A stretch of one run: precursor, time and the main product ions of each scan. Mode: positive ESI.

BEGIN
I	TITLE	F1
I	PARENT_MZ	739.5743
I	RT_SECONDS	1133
95.0836 / 338
97.0998 / 233
109.1003 / 780
119.0823 / 332
121.1003 / 492
123.1140 / 313
125.0936 / 358
135.1149 / 279
137.1274 / 196
145.1033 / 185
147.1178 / 329
149.1313 / 444
161.1351 / 405
163.1459 / 589
173.1324 / 217
177.1625 / 176
189.1611 / 250
190.1668 / 171
191.1760 / 833
192.1812 / 187
193.1559 / 224
203.1805 / 287
205.1947 / 797
206.1935 / 196
217.1875 / 198
231.2092 / 318
245.2249 / 243
247.1434 / 258
257.2218 / 356
337.2840 / 200
405.3544 / 180
409.3758 / 712
410.3776 / 540
423.3548 / 1000
424.3650 / 232
739.5711 / 642
END

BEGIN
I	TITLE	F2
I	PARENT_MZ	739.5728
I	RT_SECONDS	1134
95.0854 / 524
109.0996 / 621
121.1000 / 349
125.0933 / 234
126.0957 / 176
137.1297 / 208
147.1234 / 181
149.1324 / 241
159.1154 / 252
161.1313 / 218
163.1479 / 262
175.1441 / 365
177.1630 / 304
185.1304 / 230
189.1606 / 324
191.1794 / 565
193.1567 / 220
201.1662 / 264
203.1787 / 591
205.1921 / 376
206.1990 / 207
217.1884 / 267
219.2063 / 183
231.2075 / 202
245.2209 / 180
255.2039 / 189
257.2236 / 440
283.2443 / 245
285.2514 / 171
405.3398 / 449
409.3794 / 990
410.3835 / 611
411.3795 / 171
423.3546 / 583
424.3617 / 337
739.5816 / 1000
END

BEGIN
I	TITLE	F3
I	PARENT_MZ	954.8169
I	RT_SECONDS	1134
81.0703 / 16
95.0837 / 24
109.1004 / 64
121.1007 / 17
123.1149 / 42
135.1143 / 28
137.1313 / 13
149.1307 / 116
150.1321 / 13
151.1437 / 17
161.1296 / 12
163.1443 / 48
177.1648 / 20
187.1458 / 20
189.1626 / 48
191.1775 / 350
192.1802 / 47
193.1906 / 15
203.1760 / 49
205.1932 / 114
206.1980 / 22
217.1918 / 154
218.1949 / 29
219.2075 / 221
220.2104 / 40
249.1808 / 22
299.2727 / 15
409.3788 / 1000
410.3823 / 329
411.3888 / 27
469.4000 / 746
470.4027 / 212
470.4632 / 17
471.4069 / 30
486.4236 / 51
487.4282 / 17
END

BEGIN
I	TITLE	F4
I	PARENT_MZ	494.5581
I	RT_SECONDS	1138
224.1159 / 7
457.3777 / 7
475.3953 / 112
476.4005 / 67
477.3968 / 18
478.4036 / 6
494.5615 / 1000
END

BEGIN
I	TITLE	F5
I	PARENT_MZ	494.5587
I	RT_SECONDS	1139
325.2800 / 5
458.3994 / 6
475.2952 / 8
475.3965 / 156
476.3965 / 54
477.2972 / 8
477.3908 / 24
478.3962 / 6
494.5612 / 1000
END

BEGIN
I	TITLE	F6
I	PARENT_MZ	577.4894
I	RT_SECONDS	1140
81.0693 / 46
95.0849 / 111
107.0829 / 58
109.0998 / 164
121.1007 / 73
123.1155 / 155
135.1150 / 127
137.1310 / 144
147.1151 / 48
149.1307 / 312
151.1469 / 86
161.1313 / 94
163.1457 / 358
164.1494 / 47
175.1472 / 66
177.1624 / 91
187.1471 / 37
189.1615 / 265
190.1631 / 47
191.1770 / 403
192.1816 / 61
203.1773 / 749
204.1805 / 131
205.1927 / 155
217.1921 / 208
218.1941 / 41
219.2073 / 123
247.2383 / 122
261.2557 / 53
271.2399 / 50
273.2543 / 36
299.2701 / 73
409.3795 / 1000
410.3813 / 320
411.3882 / 44
577.4930 / 366
END

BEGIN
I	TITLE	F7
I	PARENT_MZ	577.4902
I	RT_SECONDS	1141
81.0703 / 34
95.0854 / 143
107.0839 / 38
109.1004 / 154
121.0998 / 70
123.1158 / 145
135.1156 / 115
137.1312 / 145
147.1161 / 50
149.1306 / 260
151.1462 / 82
161.1306 / 68
163.1457 / 328
164.1503 / 48
175.1461 / 59
177.1611 / 100
189.1620 / 259
190.1648 / 38
191.1773 / 374
192.1799 / 46
203.1771 / 765
204.1809 / 115
205.1926 / 172
217.1927 / 223
218.1962 / 41
219.2083 / 136
245.2254 / 34
247.2385 / 142
257.2225 / 36
259.2392 / 44
261.2551 / 85
299.2684 / 66
409.3794 / 1000
410.3817 / 350
411.3892 / 59
577.4927 / 357
END

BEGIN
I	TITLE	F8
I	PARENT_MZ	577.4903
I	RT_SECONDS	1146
81.0701 / 46
95.0848 / 133
107.0844 / 46
109.1000 / 169
121.0995 / 83
123.1159 / 119
135.1153 / 122
137.1310 / 161
147.1152 / 40
149.1312 / 283
151.1462 / 65
161.1314 / 82
163.1466 / 361
164.1499 / 44
175.1463 / 53
177.1619 / 104
189.1620 / 255
190.1651 / 37
191.1774 / 360
192.1811 / 52
203.1777 / 762
204.1808 / 121
205.1929 / 156
217.1933 / 225
218.1966 / 41
219.2091 / 114
247.2398 / 121
259.2402 / 52
261.2555 / 69
271.2393 / 37
273.2550 / 48
299.2698 / 76
409.3802 / 1000
410.3835 / 330
411.3868 / 49
577.4960 / 386
END

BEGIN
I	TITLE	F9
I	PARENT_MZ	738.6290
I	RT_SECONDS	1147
81.0702 / 142
95.0854 / 244
107.0848 / 268
109.0998 / 391
121.1005 / 312
123.1166 / 333
125.0951 / 281
133.0983 / 170
135.1155 / 413
137.1308 / 276
147.1145 / 311
149.1312 / 490
151.1111 / 165
159.1148 / 183
161.1301 / 244
163.1475 / 204
173.1288 / 245
175.1477 / 200
177.1627 / 247
187.1478 / 206
189.1618 / 239
191.1769 / 429
201.1621 / 195
203.1794 / 328
217.1909 / 179
229.1919 / 158
231.2080 / 222
257.2261 / 189
259.2388 / 177
283.2398 / 183
285.2539 / 130
341.2837 / 130
405.3477 / 320
409.3773 / 149
423.3567 / 1000
424.3625 / 290
END

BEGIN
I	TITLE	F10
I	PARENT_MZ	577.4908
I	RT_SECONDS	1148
81.0702 / 38
95.0851 / 113
107.0846 / 44
109.1004 / 149
121.1003 / 73
123.1156 / 131
135.1159 / 122
137.1309 / 149
147.1156 / 40
149.1312 / 264
151.1466 / 64
161.1309 / 86
163.1466 / 354
164.1493 / 42
165.1619 / 37
175.1469 / 59
177.1625 / 104
189.1620 / 276
191.1779 / 346
192.1807 / 48
203.1777 / 724
204.1809 / 122
205.1931 / 145
217.1930 / 233
219.2084 / 111
245.2239 / 40
247.2397 / 117
259.2378 / 38
261.2556 / 66
271.2390 / 38
273.2554 / 44
299.2710 / 71
409.3808 / 1000
410.3835 / 317
411.3866 / 43
577.4956 / 383
END

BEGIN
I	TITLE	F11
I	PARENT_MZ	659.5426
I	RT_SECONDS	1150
88.0761 / 57
97.1133 / 52
109.0979 / 130
121.0131 / 58
137.0026 / 69
149.1301 / 85
152.9999 / 120
163.1452 / 87
171.0121 / 289
189.1613 / 83
191.1777 / 265
193.1295 / 108
203.1768 / 80
205.1954 / 53
207.2060 / 57
217.1922 / 148
219.2041 / 93
231.2105 / 67
245.2206 / 52
252.1569 / 127
299.2724 / 100
391.2968 / 274
392.3040 / 54
407.3624 / 64
409.3777 / 374
409.4270 / 60
410.3882 / 51
423.3943 / 72
599.4698 / 174
600.4900 / 97
642.6159 / 97
643.5886 / 1000
643.6668 / 58
644.5892 / 583
644.6745 / 62
645.5836 / 133
END

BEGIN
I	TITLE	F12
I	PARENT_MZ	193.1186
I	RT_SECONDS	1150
71.0126 / 25
79.0034 / 25
79.9569 / 35
91.0530 / 77
91.0727 / 27
93.0691 / 53
105.0695 / 308
107.0456 / 110
107.0857 / 106
109.0985 / 116
115.0556 / 35
115.0722 / 76
117.1443 / 31
119.0466 / 77
119.0825 / 127
120.0496 / 27
123.0797 / 43
123.1158 / 101
125.0965 / 35
132.0926 / 26
133.0627 / 1000
133.0988 / 54
137.1331 / 45
138.0624 / 25
142.0828 / 53
145.1018 / 43
147.0804 / 75
147.1157 / 725
148.1167 / 53
151.0761 / 65
157.1013 / 58
160.0827 / 40
175.1107 / 640
176.1127 / 109
176.1368 / 30
193.1208 / 240
END

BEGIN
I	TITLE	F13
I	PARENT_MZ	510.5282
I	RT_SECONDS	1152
81.9961 / 105
116.1416 / 119
133.0814 / 140
136.0307 / 128
139.1436 / 86
141.0919 / 146
145.1347 / 132
157.1020 / 117
177.1170 / 98
178.1079 / 94
208.2344 / 100
223.2047 / 84
242.0758 / 115
253.2564 / 86
254.2729 / 123
302.2732 / 84
337.3416 / 117
360.3665 / 105
391.3897 / 153
420.1779 / 94
433.4513 / 100
434.2919 / 98
449.1150 / 117
452.4749 / 1000
466.3823 / 111
473.4002 / 125
475.8361 / 88
477.2968 / 144
477.4170 / 103
477.4767 / 119
490.4188 / 113
490.9453 / 107
491.4142 / 994
492.0294 / 138
508.5747 / 216
510.5269 / 243
END

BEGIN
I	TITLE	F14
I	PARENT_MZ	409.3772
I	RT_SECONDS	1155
81.0705 / 81
93.0691 / 38
95.0852 / 195
97.1012 / 29
107.0850 / 107
109.1005 / 297
111.1160 / 30
121.1004 / 148
123.1162 / 207
133.1002 / 31
135.1158 / 221
137.1314 / 132
147.1164 / 60
149.1315 / 510
150.1346 / 54
161.1313 / 70
163.1470 / 391
164.1509 / 55
175.1469 / 32
177.1635 / 77
189.1620 / 113
191.1785 / 1000
192.1814 / 157
201.1613 / 29
203.1782 / 200
204.1812 / 29
205.1933 / 297
206.1977 / 49
217.1935 / 300
218.1970 / 43
219.2092 / 321
220.2128 / 52
231.2097 / 40
271.2390 / 34
299.2716 / 30
409.3816 / 820
END

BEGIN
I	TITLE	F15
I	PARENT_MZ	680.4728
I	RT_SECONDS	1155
280.2619 / 20
409.3819 / 11
495.2661 / 12
551.3273 / 53
552.3320 / 17
607.3914 / 203
608.3947 / 91
609.3976 / 17
662.6091 / 58
663.4563 / 1000
663.6097 / 19
664.4582 / 365
665.4603 / 75
END

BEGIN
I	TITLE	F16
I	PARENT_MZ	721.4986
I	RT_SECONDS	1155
95.0856 / 13
109.1016 / 9
121.0993 / 7
123.1172 / 5
135.1170 / 11
137.1322 / 12
177.1617 / 19
191.1782 / 29
203.1829 / 9
205.1904 / 13
217.1911 / 16
231.2082 / 19
245.2267 / 5
257.2299 / 9
259.2383 / 13
260.2432 / 5
271.2366 / 7
409.3811 / 211
410.3833 / 44
410.4283 / 6
607.3922 / 8
663.4543 / 55
664.4578 / 14
721.5067 / 1000
END

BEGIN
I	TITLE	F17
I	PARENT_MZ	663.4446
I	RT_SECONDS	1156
88.0757 / 133
133.0986 / 7
147.1144 / 8
171.0123 / 15
191.1760 / 25
205.1962 / 10
219.2094 / 8
409.3821 / 34
439.1978 / 10
495.2620 / 115
496.2664 / 35
551.3283 / 312
551.4241 / 10
552.3311 / 136
553.3317 / 24
607.3895 / 643
607.4913 / 21
608.3926 / 270
608.4935 / 7
609.3967 / 64
643.5923 / 11
644.5927 / 20
645.5750 / 10
663.4534 / 1000
END

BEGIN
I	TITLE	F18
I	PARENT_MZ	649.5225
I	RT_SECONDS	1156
95.0833 / 129
97.1035 / 137
105.0702 / 123
109.0992 / 303
110.1079 / 69
123.1158 / 212
135.1189 / 95
147.1120 / 164
149.1317 / 388
150.1302 / 74
159.1195 / 139
163.1439 / 193
165.1615 / 83
177.1616 / 152
187.1458 / 164
191.1774 / 696
192.1815 / 175
201.1606 / 134
201.1981 / 70
203.1763 / 328
204.1802 / 112
205.1929 / 313
217.1945 / 253
218.1991 / 210
219.2087 / 362
231.2095 / 159
259.2442 / 102
299.2758 / 198
365.2021 / 89
407.3644 / 240
409.3764 / 1000
410.3875 / 397
423.3929 / 336
425.3744 / 739
426.3628 / 141
541.3892 / 70
END

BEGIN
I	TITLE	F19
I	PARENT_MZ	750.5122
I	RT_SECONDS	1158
87.0910 / 14
88.0760 / 1000
89.0788 / 37
90.0809 / 11
109.1013 / 12
191.1775 / 22
203.1767 / 18
217.1973 / 10
409.3780 / 75
551.3214 / 13
607.3907 / 62
608.3960 / 26
663.4537 / 303
664.4564 / 163
665.4532 / 26
750.5216 / 445
END

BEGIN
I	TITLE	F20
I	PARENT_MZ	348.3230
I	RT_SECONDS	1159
79.0352 / 111
97.1016 / 137
137.0087 / 71
148.0883 / 163
151.8617 / 156
157.0897 / 120
165.0592 / 215
165.1588 / 132
186.9028 / 109
227.1935 / 141
235.0479 / 113
239.2336 / 552
250.1312 / 61
260.1971 / 130
273.1852 / 52
281.0945 / 111
283.0276 / 73
286.0086 / 123
290.1550 / 198
291.1756 / 78
304.1913 / 222
307.2048 / 78
313.2306 / 127
313.2697 / 1000
327.0485 / 61
328.2683 / 76
328.2972 / 130
330.2849 / 106
333.3012 / 123
END

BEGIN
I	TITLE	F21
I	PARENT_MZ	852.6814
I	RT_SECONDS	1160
95.0861 / 17
233.2250 / 38
245.2283 / 33
250.2498 / 25
262.2511 / 336
263.2581 / 66
280.2622 / 52
313.1755 / 14
410.4024 / 19
601.4822 / 12
642.6174 / 29
643.6154 / 14
654.6154 / 249
655.6239 / 103
656.6268 / 49
657.6369 / 16
672.6285 / 907
672.7151 / 40
673.6304 / 437
673.7180 / 14
674.6324 / 82
675.6374 / 13
690.6360 / 109
691.6401 / 36
692.6448 / 16
745.5863 / 11
834.6807 / 1000
835.6840 / 530
836.6876 / 149
837.6840 / 12
852.6903 / 30
END

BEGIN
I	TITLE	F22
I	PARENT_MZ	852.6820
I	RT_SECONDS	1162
233.2254 / 28
245.2249 / 27
250.2514 / 29
262.2516 / 293
263.2538 / 53
280.2614 / 38
313.1768 / 13
351.1069 / 13
410.3981 / 23
642.6190 / 39
643.6142 / 12
654.6152 / 267
655.6207 / 119
656.6292 / 52
657.6309 / 12
672.6288 / 887
673.6305 / 461
674.6340 / 96
690.6367 / 128
691.6397 / 49
692.6448 / 12
834.6808 / 1000
834.8362 / 10
835.6838 / 541
836.6868 / 135
837.6904 / 17
852.6894 / 32
END

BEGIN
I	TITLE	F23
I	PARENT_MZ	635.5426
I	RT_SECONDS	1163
81.0701 / 96
83.0832 / 41
95.0820 / 69
99.0794 / 47
109.1027 / 241
123.1154 / 173
127.1082 / 49
133.0987 / 100
135.1165 / 156
137.1313 / 87
147.1197 / 58
149.1311 / 277
151.1107 / 62
151.1455 / 58
159.1171 / 43
163.1462 / 137
177.1618 / 103
191.1775 / 932
197.0120 / 51
203.1768 / 137
205.1920 / 380
215.1755 / 95
217.1938 / 310
218.1943 / 56
219.2093 / 94
220.2112 / 37
229.0027 / 58
245.2303 / 88
257.2204 / 67
299.2683 / 40
407.3612 / 62
409.3788 / 1000
410.3865 / 188
411.3835 / 51
601.4844 / 613
602.4841 / 278
END

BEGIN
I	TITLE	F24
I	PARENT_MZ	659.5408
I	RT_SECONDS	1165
83.0207 / 133
87.0507 / 46
95.0854 / 68
107.0476 / 62
123.1161 / 55
125.0936 / 41
133.0600 / 52
135.1136 / 119
137.0111 / 91
147.1227 / 59
149.0938 / 137
149.1305 / 119
153.0038 / 84
155.0210 / 105
171.0110 / 158
171.0553 / 39
191.1764 / 185
193.1193 / 193
203.1790 / 68
205.1953 / 139
217.1910 / 89
227.1963 / 39
232.2172 / 44
238.1389 / 94
313.2726 / 51
391.3021 / 207
392.3068 / 46
409.3871 / 458
423.3993 / 50
495.2512 / 45
607.3814 / 58
625.5807 / 79
643.5854 / 1000
644.5870 / 432
644.7051 / 50
645.5850 / 100
END

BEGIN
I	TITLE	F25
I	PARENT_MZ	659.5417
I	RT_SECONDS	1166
88.0757 / 43
95.0847 / 42
106.0552 / 37
109.0984 / 145
113.1278 / 39
123.1158 / 55
124.0882 / 62
149.0963 / 35
171.0105 / 51
171.0336 / 52
175.1082 / 51
191.1840 / 157
191.1898 / 171
192.1850 / 73
193.1206 / 150
203.1784 / 121
205.1911 / 54
227.1999 / 113
231.2051 / 37
238.1424 / 42
252.1616 / 34
255.2090 / 35
383.3136 / 60
391.3058 / 119
392.2994 / 73
409.3796 / 294
410.3886 / 114
450.1447 / 49
617.4855 / 34
625.4499 / 35
625.6003 / 102
626.5813 / 44
642.5928 / 43
643.5815 / 1000
644.5836 / 517
645.5912 / 176
END

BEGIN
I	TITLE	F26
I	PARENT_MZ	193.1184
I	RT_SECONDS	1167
79.0535 / 98
81.0719 / 74
84.9785 / 34
91.0525 / 57
93.0333 / 35
93.0692 / 85
94.0735 / 38
95.0842 / 121
105.0688 / 116
106.0716 / 58
107.0474 / 76
107.0843 / 118
109.0997 / 304
115.0770 / 88
115.0823 / 70
117.0926 / 35
119.0485 / 62
119.0841 / 239
123.1183 / 252
125.0910 / 45
125.9154 / 39
130.0783 / 35
133.0642 / 1000
133.1019 / 98
134.0701 / 121
137.1429 / 64
139.0803 / 41
147.0770 / 48
147.1161 / 804
148.1230 / 36
151.0682 / 77
151.0874 / 54
152.0738 / 48
175.1110 / 866
176.1186 / 93
193.1169 / 323
END

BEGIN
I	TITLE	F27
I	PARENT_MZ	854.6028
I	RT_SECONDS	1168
151.1110 / 113
161.0927 / 21
175.0738 / 18
195.1149 / 14
201.0884 / 22
223.1111 / 17
227.1042 / 33
233.1316 / 36
237.1617 / 22
247.1479 / 42
251.1037 / 15
251.1393 / 34
265.1559 / 103
266.1606 / 27
267.1714 / 22
275.1412 / 87
283.1677 / 76
293.1512 / 335
294.1548 / 73
311.1625 / 1000
312.1658 / 238
313.1688 / 24
329.1728 / 26
343.1883 / 23
395.2189 / 56
413.2302 / 111
414.2354 / 24
461.2627 / 45
479.2761 / 58
549.3912 / 14
567.4004 / 32
581.3454 / 156
582.3458 / 47
651.4577 / 13
672.6256 / 21
834.6832 / 17
END

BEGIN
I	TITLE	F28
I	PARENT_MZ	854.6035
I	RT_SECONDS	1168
151.1100 / 91
161.0948 / 17
189.0892 / 14
195.1151 / 15
223.1098 / 16
227.1059 / 29
233.1310 / 33
237.1600 / 17
247.1458 / 37
251.1409 / 28
255.1725 / 14
265.1570 / 116
266.1601 / 21
275.1407 / 71
283.1666 / 71
293.1509 / 311
294.1532 / 60
311.1620 / 1000
312.1650 / 217
313.1682 / 24
329.1727 / 27
343.1875 / 30
395.2191 / 60
413.2305 / 127
414.2334 / 23
461.2648 / 46
462.2718 / 18
479.2767 / 58
549.3915 / 21
567.4019 / 29
581.3449 / 177
582.3466 / 63
651.4605 / 18
672.6205 / 14
834.6755 / 20
835.6826 / 15
END

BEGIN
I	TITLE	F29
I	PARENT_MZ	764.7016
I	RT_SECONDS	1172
74.0606 / 11
83.0848 / 13
86.0628 / 9
94.0683 / 10
95.0869 / 12
99.1139 / 9
107.0848 / 9
121.0983 / 11
123.1146 / 15
125.1352 / 10
126.1335 / 9
133.0837 / 11
175.1459 / 13
191.1774 / 12
245.2254 / 29
250.2548 / 9
262.2523 / 53
263.2369 / 35
280.2612 / 145
281.2413 / 14
281.2666 / 26
298.2713 / 52
313.1722 / 9
316.2768 / 28
409.3788 / 30
466.4604 / 33
508.4683 / 38
509.4623 / 15
538.4789 / 13
710.6685 / 9
728.6972 / 26
746.6999 / 262
747.7061 / 136
748.7083 / 18
762.5837 / 67
764.7111 / 1000
END

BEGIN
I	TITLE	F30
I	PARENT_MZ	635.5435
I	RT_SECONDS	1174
81.0666 / 27
95.0879 / 27
97.1038 / 19
107.0873 / 63
109.1011 / 96
121.1009 / 29
123.1181 / 99
135.1166 / 109
147.1143 / 58
149.1319 / 255
151.1451 / 30
163.1458 / 59
163.1754 / 20
169.1215 / 30
175.1470 / 43
177.1610 / 38
189.1595 / 35
189.1976 / 22
190.1678 / 28
191.1792 / 555
203.1794 / 92
205.1937 / 245
206.2018 / 60
217.1940 / 257
218.1963 / 35
219.2094 / 133
327.3009 / 32
328.3075 / 37
339.2886 / 20
409.3808 / 1000
409.4347 / 73
410.3833 / 134
601.4893 / 114
601.5383 / 20
601.5905 / 19
602.4831 / 76
END

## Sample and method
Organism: Euphorbia lathyris
Mass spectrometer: Maxis II q-TOF
Preparation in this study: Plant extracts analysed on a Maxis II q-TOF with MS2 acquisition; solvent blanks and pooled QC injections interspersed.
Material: stem
Data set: Various plant parts
